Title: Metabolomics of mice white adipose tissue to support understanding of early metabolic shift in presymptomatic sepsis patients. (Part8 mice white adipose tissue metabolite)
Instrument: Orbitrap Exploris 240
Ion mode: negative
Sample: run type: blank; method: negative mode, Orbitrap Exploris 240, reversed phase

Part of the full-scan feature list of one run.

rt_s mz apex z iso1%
601 598.854 3.1e4 - -
602 541.824 3.9e4 - -
602 256.921 3.7e4 - -
602 337.876 3.7e4 - -
602 147.939 2.8e4 - -
603 341.076 7.3e4 - -
603 424.178 4.5e4 - -
603 417.849 4.2e4 - -
603 233.890 3.9e4 - -
603 330.899 3.8e4 - -
603 203.074 3.2e4 - -
603 177.952 3.1e4 - -
603 120.908 2.9e4 - -
603 475.175 6.3e4 - -
603 380.069 5.8e4 - -
603 485.130 5.7e4 - -
603 370.041 4.7e4 - -
603 299.096 4.7e4 - -
603 130.984 2.9e4 - -
603 236.920 2.9e4 - -
603 293.179 2.8e4 - -
603 159.947 2.8e4 - -
604 390.098 7.1e4 - -
604 376.119 3.6e4 - -
604 576.862 3.4e4 - -
604 679.705 3.3e4 - -
604 100.953 3.1e4 - -
604 204.974 3.0e4 - -
604 187.936 2.7e4 - -
605 511.827 5.2e4 - -
605 624.755 4.9e4 - -
605 202.929 4.5e4 - -
605 318.798 4.3e4 - -
605 176.949 3.6e4 - -
605 101.981 3.5e4 - -
605 766.694 3.1e4 - -
605 493.819 2.9e4 - -
605 178.904 2.7e4 - -
605 214.926 2.7e4 - -
605 372.901 2.7e4 - -
605 246.908 4.1e4 - -
605 407.879 3.9e4 - -
605 330.827 3.7e4 - -
605 507.876 3.4e4 - -
605 432.182 3.0e4 - -
605 156.895 3.0e4 - -
606 297.925 4.8e4 - -
606 160.893 4.3e4 - -
606 218.868 3.9e4 - -
606 519.778 3.8e4 - -
606 130.940 2.8e4 - -
606 146.884 2.7e4 - -
607 312.837 6.1e4 - -
607 201.867 4.8e4 - -
607 422.153 3.4e4 - -
607 174.952 3.0e4 - -
607 437.814 2.9e4 - -
607 102.934 9.3e4 - -
607 223.951 4.9e4 - -
607 263.866 3.8e4 - -
607 173.876 3.7e4 - -
608 488.779 3.9e4 - -
608 305.870 3.3e4 - -
609 228.897 4.7e4 - -
609 496.790 4.6e4 - -
609 321.872 4.0e4 - -
609 330.899 3.9e4 - -
609 159.887 3.8e4 - -
609 342.825 3.2e4 - -
609 477.778 3.2e4 - -
609 527.808 3.2e4 - -
609 488.808 2.9e4 - -
609 221.842 3.4e4 - -
609 612.747 3.3e4 - -
609 355.849 3.1e4 - -
610 219.950 1.1e5 - -
610 199.887 4.4e4 - -
610 186.934 4.0e4 - -
610 365.884 3.8e4 - -
610 276.896 3.6e4 - -
610 236.920 2.9e4 - -
610 148.939 2.8e4 - -
610 178.961 2.7e4 - -
610 422.230 2.6e4 - -
611 114.949 3.8e4 - -
611 271.874 3.6e4 - -
611 450.842 3.1e4 - -
612 309.857 4.7e4 - -
612 250.884 4.4e4 - -
612 403.849 4.0e4 - -
612 206.855 3.8e4 - -
612 102.957 3.7e4 - -
613 204.018 5.1e4 - -
613 333.864 3.7e4 - -
613 189.940 3.5e4 - -
613 217.859 2.7e4 - -
613 309.174 3.1e4 - -
613 86.947 2.7e4 - -
613 492.795 2.7e4 - -
613 539.825 2.6e4 - -
614 147.942 3.5e4 - -
614 204.897 3.4e4 - -
614 117.000 3.3e4 - -
614 344.864 2.9e4 - -
614 256.867 4.2e4 - -
614 325.906 3.4e4 - -
615 591.762 3.3e4 - -
615 165.894 2.9e4 - -
615 314.848 2.8e4 - -
615 128.871 2.6e4 - -
616 561.865 3.5e4 - -
616 260.902 3.4e4 - -
616 312.836 6.1e4 - -
616 544.818 5.0e4 - -
616 308.864 3.9e4 - -
616 271.874 3.6e4 - -
616 157.863 3.3e4 - -
616 209.929 3.1e4 - -
616 452.923 3.1e4 - -
616 142.929 3.0e4 - -
617 407.187 4.6e4 - -
617 184.890 3.6e4 - -
617 641.777 2.9e4 - -
617 394.817 2.8e4 - -
618 324.835 4.8e4 - -
618 541.824 3.9e4 - -
618 530.792 3.9e4 - -
618 860.678 3.6e4 - -
618 556.720 3.4e4 - -
618 288.937 3.4e4 - -
618 216.870 4.4e4 - -
618 203.074 3.4e4 - -
618 597.790 3.3e4 - -
618 444.182 3.1e4 - -
618 630.765 3.1e4 - -
619 426.829 4.7e4 - -
619 434.153 4.4e4 - -
619 474.781 3.6e4 - -
619 468.817 3.5e4 - -
620 175.962 6.2e4 - -
620 293.179 3.0e4 - -
620 117.000 2.7e4 - -
620 219.951 1.0e5 - -
620 418.846 3.4e4 - -
620 187.889 3.3e4 - -
620 766.696 3.2e4 - -
620 617.768 2.8e4 - -
621 464.803 5.0e4 - -
621 218.952 4.3e4 - -
621 162.934 3.8e4 - -
621 119.033 3.3e4 - -
621 756.740 2.7e4 - -
621 579.812 2.7e4 - -
621 388.890 2.7e4 - -
621 321.872 2.7e4 - -
622 339.807 5.5e4 - -
622 302.874 4.8e4 - -
622 535.807 3.6e4 - -
622 402.851 3.0e4 - -
622 100.953 2.9e4 - -
622 209.919 4.1e4 - -
622 672.780 3.9e4 - -
622 251.915 3.8e4 - -
622 147.942 3.2e4 - -
623 455.786 2.7e4 - -
623 275.880 2.7e4 - -
623 187.936 2.5e4 - -
624 673.743 4.2e4 - -
624 748.724 3.8e4 - -
624 285.853 3.8e4 - -
624 155.897 3.6e4 - -
624 102.933 7.9e4 - -
624 462.878 7.8e4 - -
624 624.707 4.0e4 - -
624 202.929 3.8e4 - -
624 602.765 3.7e4 - -
624 130.984 3.2e4 - -
624 248.922 2.9e4 - -
625 793.691 4.9e4 - -
625 270.971 4.8e4 - -
625 172.894 4.3e4 - -
625 318.798 3.9e4 - -
625 355.849 3.6e4 - -
625 318.872 3.1e4 - -
626 284.878 4.1e4 - -
626 222.841 3.7e4 - -
626 463.890 3.4e4 - -
626 138.899 3.3e4 - -
626 408.842 3.2e4 - -
626 418.846 3.0e4 - -
626 274.960 4.6e4 - -
626 398.887 3.6e4 - -
626 330.827 3.4e4 - -
626 134.988 3.0e4 - -
626 238.858 2.9e4 - -
626 220.945 2.7e4 - -
626 527.808 2.5e4 - -
627 464.164 4.2e4 - -
627 118.993 3.8e4 - -
627 204.974 3.4e4 - -
627 450.843 2.6e4 - -
628 594.838 3.4e4 - -
628 344.864 2.9e4 - -
628 321.872 2.5e4 - -
628 101.981 3.7e4 - -
628 159.008 3.1e4 - -
629 182.902 3.8e4 - -
629 617.768 3.6e4 - -
629 157.863 3.5e4 - -
629 616.769 3.3e4 - -
629 187.873 3.1e4 - -
630 306.908 3.8e4 - -
630 756.741 3.5e4 - -
630 790.696 3.4e4 - -
630 189.940 2.8e4 - -
630 641.776 2.7e4 - -
630 191.937 2.6e4 - -
630 102.934 9.7e4 - -
630 343.893 3.4e4 - -
630 365.884 3.1e4 - -
630 539.826 2.7e4 - -
631 511.828 5.5e4 - -
631 155.897 4.4e4 - -
631 89.941 3.5e4 - -
631 561.865 3.2e4 - -
631 402.852 3.2e4 - -
631 348.839 3.1e4 - -
631 674.774 3.0e4 - -
631 606.788 2.7e4 - -
632 276.896 3.1e4 - -
632 654.806 4.4e4 - -
632 690.749 4.0e4 - -
632 860.678 3.5e4 - -
632 214.880 3.1e4 - -
632 224.909 3.0e4 - -
633 244.884 3.7e4 - -
633 492.795 3.4e4 - -
633 204.974 3.3e4 - -
633 330.827 3.3e4 - -
633 398.887 3.2e4 - -
634 514.894 4.6e4 - -
634 372.901 3.7e4 - -
634 624.707 3.7e4 - -
634 678.796 3.7e4 - -
634 327.906 3.5e4 - -
634 178.904 3.0e4 - -
634 206.855 3.0e4 - -
634 102.934 8.0e4 - -
634 166.994 3.6e4 - -
634 237.959 3.4e4 - -
634 305.910 3.3e4 - -
634 199.887 3.0e4 - -
634 488.808 2.8e4 - -
635 672.780 4.0e4 - -
635 147.939 3.5e4 - -
635 477.778 3.1e4 - -
635 177.952 2.9e4 - -
636 174.926 6.0e4 - -
636 259.872 3.9e4 - -
636 260.902 3.6e4 - -
636 142.929 3.6e4 - -
636 146.884 3.4e4 - -
636 454.135 3.2e4 - -
636 591.762 3.2e4 - -
636 187.947 2.7e4 - -
636 306.925 2.6e4 - -
636 183.856 9.8e4 - -
636 212.921 6.3e4 - -
636 147.947 5.4e4 - -
636 357.922 5.1e4 - -
636 216.870 4.2e4 - -
636 131.944 4.0e4 - -
636 193.997 4.0e4 - -
636 256.868 3.9e4 - -
636 285.853 3.6e4 - -
636 464.164 3.4e4 - -
636 482.811 3.3e4 - -
636 418.846 3.3e4 - -
636 191.946 3.3e4 - -
636 483.792 3.1e4 - -
636 432.182 3.1e4 - -
636 86.947 3.1e4 - -
637 289.895 5.3e4 - -
637 276.896 4.5e4 - -
637 330.899 3.9e4 - -
637 218.867 3.9e4 - -
637 417.849 3.8e4 - -
637 550.799 3.6e4 - -
637 860.678 3.5e4 - -
637 319.890 3.2e4 - -
638 228.897 4.7e4 - -
638 519.778 4.3e4 - -
638 251.938 4.2e4 - -
638 384.874 5.0e4 - -
638 187.873 3.8e4 - -
638 248.922 3.4e4 - -
638 156.895 3.1e4 - -
638 535.807 2.9e4 - -
638 556.791 2.8e4 - -
639 489.826 4.3e4 - -
639 159.887 4.1e4 - -
639 385.163 2.8e4 - -
639 538.826 2.7e4 - -
640 436.132 8.4e4 - -
640 426.103 5.5e4 - -
640 324.908 3.7e4 - -
640 455.787 3.5e4 - -
640 606.735 3.0e4 - -
640 105.017 2.5e4 - -
640 557.814 2.7e4 - -
641 246.908 4.0e4 - -
641 290.890 3.8e4 - -
641 598.854 3.1e4 - -
641 102.934 7.4e4 - -
641 147.942 3.8e4 - -
641 756.740 3.8e4 - -
641 350.858 2.6e4 - -
642 305.860 4.4e4 - -
642 173.876 3.5e4 - -
642 208.977 3.2e4 - -
642 481.793 2.8e4 - -
642 214.880 2.5e4 - -
643 511.827 6.2e4 - -
643 147.935 4.0e4 - -
643 672.779 3.7e4 - -
643 539.825 2.9e4 - -
643 131.944 4.2e4 - -
643 474.781 3.9e4 - -
643 365.884 3.4e4 - -
644 513.311 1.1e5 1 32
644 237.873 4.3e4 - -
644 624.708 3.7e4 - -
644 488.778 3.7e4 - -
644 204.974 3.2e4 - -
645 517.779 4.6e4 - -
645 468.816 3.7e4 - -
645 134.988 3.2e4 - -
645 123.911 3.2e4 - -
645 576.862 2.8e4 - -
645 562.778 2.7e4 - -
645 355.849 3.6e4 - -
645 130.984 3.5e4 - -
645 602.766 3.0e4 - -
645 321.889 3.0e4 - -
645 193.997 2.8e4 - -
645 692.742 2.7e4 - -
645 333.864 2.7e4 - -
645 209.928 2.6e4 - -
646 201.867 5.0e4 - -
646 597.790 3.9e4 - -
646 235.827 3.5e4 - -
646 146.884 3.4e4 - -
646 229.862 3.2e4 - -
646 221.842 3.1e4 - -
646 678.796 3.0e4 - -
647 312.837 5.9e4 - -
647 544.818 4.5e4 - -
647 182.902 4.0e4 - -
647 142.929 4.0e4 - -
647 189.940 3.4e4 - -
647 262.858 3.3e4 - -
647 611.718 2.9e4 - -
647 159.008 2.7e4 - -
648 102.933 8.5e4 - -
648 372.901 3.9e4 - -
648 404.954 3.1e4 - -
648 203.074 3.0e4 - -
648 217.872 2.8e4 - -
649 321.211 7.7e4 - -
649 199.887 3.9e4 - -
649 535.807 3.7e4 - -
649 154.974 3.1e4 - -
649 344.864 2.5e4 - -
649 744.784 3.7e4 - -
650 557.337 8.0e4 - -
650 343.893 3.5e4 - -
650 450.843 3.3e4 - -
650 592.763 3.1e4 - -
650 177.952 3.0e4 - -
651 350.857 3.2e4 - -
651 630.765 3.2e4 - -
651 318.891 2.8e4 - -
651 165.844 4.6e4 - -
651 224.909 4.5e4 - -
651 522.776 3.3e4 - -
651 756.740 3.2e4 - -
652 669.750 5.3e4 - -
652 496.790 4.8e4 - -
652 384.935 4.3e4 - -
652 541.824 4.0e4 - -
652 147.939 3.7e4 - -
652 790.695 3.6e4 - -
652 293.178 3.3e4 - -
652 454.135 2.7e4 - -
652 556.720 2.6e4 - -
653 219.951 1.0e5 - -
653 266.896 4.6e4 - -
653 302.874 3.9e4 - -
653 483.792 3.7e4 - -
653 319.890 3.1e4 - -
